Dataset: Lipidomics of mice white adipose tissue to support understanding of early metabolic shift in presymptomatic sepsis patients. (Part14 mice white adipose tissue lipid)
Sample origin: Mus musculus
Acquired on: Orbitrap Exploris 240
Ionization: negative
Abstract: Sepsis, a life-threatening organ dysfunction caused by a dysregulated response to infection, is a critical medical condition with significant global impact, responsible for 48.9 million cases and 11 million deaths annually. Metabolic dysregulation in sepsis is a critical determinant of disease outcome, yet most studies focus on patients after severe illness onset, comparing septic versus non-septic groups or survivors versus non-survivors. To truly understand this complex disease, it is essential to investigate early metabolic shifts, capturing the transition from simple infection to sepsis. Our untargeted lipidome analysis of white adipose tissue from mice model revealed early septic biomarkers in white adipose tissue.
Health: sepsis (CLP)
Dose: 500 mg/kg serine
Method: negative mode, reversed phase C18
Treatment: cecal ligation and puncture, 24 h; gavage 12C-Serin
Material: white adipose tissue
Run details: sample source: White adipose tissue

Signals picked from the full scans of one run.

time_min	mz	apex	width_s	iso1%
8.25	918.206	2.0e5	8	78
8.25	804.196	1.7e5	17	-
8.25	887.110	1.7e5	4	-
8.25	1000.093	1.5e5	6	-
8.26	959.054	6.8e5	7	-
8.26	927.562	3.1e5	10	64
8.26	945.082	2.7e5	6	-
8.26	954.132	1.7e5	4	-
8.26	227.492	1.5e5	3	-
8.27	960.051	9.2e5	8	71
8.27	673.098	1.8e5	9	-
8.27	852.574	1.5e5	10	-
8.27	800.612	1.5e5	7	-
8.28	958.053	6.9e5	8	-
8.28	796.598	5.4e5	10	-
8.28	968.087	4.9e5	9	85
8.28	896.562	2.4e5	12	-
8.28	882.193	2.2e5	10	65
8.29	782.494	4.9e5	9	56
8.29	854.592	3.0e5	8	41
8.29	1145.093	1.7e5	6	77
8.29	912.453	1.6e5	6	-
8.30	521.083	1.1e6	8	53
8.30	879.194	5.9e5	7	72
8.30	844.466	3.5e5	9	46
8.30	850.482	1.7e5	7	48
8.30	1132.138	1.5e5	8	-
8.31	810.565	3.9e5	10	48
8.32	875.158	7.6e5	13	52
8.32	757.191	1.7e5	8	61
8.32	445.085	1.7e5	9	46
8.33	1087.128	2.9e5	8	63
8.33	595.098	2.5e5	7	49
8.33	1133.137	1.6e5	6	83
8.34	892.085	1.2e6	9	82
8.34	902.113	8.0e5	8	63
8.34	884.053	4.4e5	9	69
8.34	820.186	2.4e5	9	74
8.36	793.169	3.2e5	7	72
8.37	876.469	2.8e5	8	46
8.37	1085.129	2.4e5	12	107
8.38	882.056	4.2e5	9	66
8.38	814.500	4.1e5	9	46
8.38	937.181	3.7e5	8	82
8.38	944.458	1.5e5	9	55
8.41	852.063	1.7e5	8	79
8.42	893.156	9.4e5	14	80
8.42	993.072	4.1e5	10	-
8.42	862.092	1.6e5	9	71
8.42	843.167	1.6e5	8	63
8.42	1010.147	1.5e5	11	-
8.43	984.042	3.4e5	9	63
8.43	1007.149	3.3e5	12	83
8.43	931.133	3.0e5	11	-
8.43	929.132	2.4e5	11	86
8.45	992.072	4.7e5	10	-
8.45	982.043	3.0e5	9	88
8.45	963.123	1.7e5	9	95
8.47	994.071	3.7e5	11	55
8.47	1009.148	2.2e5	11	-
8.48	819.156	1.8e5	10	44
8.48	954.049	1.7e5	14	62
8.48	953.052	1.4e5	13	-
8.49	933.128	1.7e5	4	-
8.49	727.107	1.7e5	10	62
8.51	748.309	6.4e5	9	43
8.51	817.157	2.7e5	11	81
8.51	752.304	2.5e5	9	33
8.52	758.338	2.7e5	9	43
8.52	952.051	2.0e5	13	-
8.55	808.510	3.1e5	11	47
8.55	816.576	1.4e5	10	55
8.56	953.122	4.0e5	8	90
8.56	870.481	2.1e5	11	51
8.56	1053.040	1.7e5	8	89
8.56	1052.040	1.6e5	9	-
8.56	1044.010	1.6e5	16	-
8.58	1105.982	3.9e5	17	85
8.58	1118.009	3.3e5	8	63
8.58	1097.086	2.7e5	7	97
8.59	1116.011	2.8e5	9	86
8.60	1107.980	5.1e5	17	78
8.60	1042.014	1.5e5	13	85
8.62	772.528	6.6e5	12	51
8.73	1097.952	1.9e5	9	-
8.78	1026.070	3.1e5	11	87
8.78	968.083	2.5e5	10	86
8.78	960.051	1.9e5	9	51
8.78	1016.039	1.4e5	11	98
8.79	854.061	2.4e5	13	63
8.79	948.182	2.3e5	13	-
8.79	949.180	2.2e5	12	-
8.79	1018.038	2.0e5	11	77
8.79	852.063	1.9e5	14	-
8.79	958.056	1.4e5	11	82
8.79	950.170	1.4e5	11	63
8.83	209.834	2.1e5	71	-
8.86	200.859	2.2e5	6	-
8.88	709.551	2.2e5	9	41
8.91	207.837	5.9e5	75	-
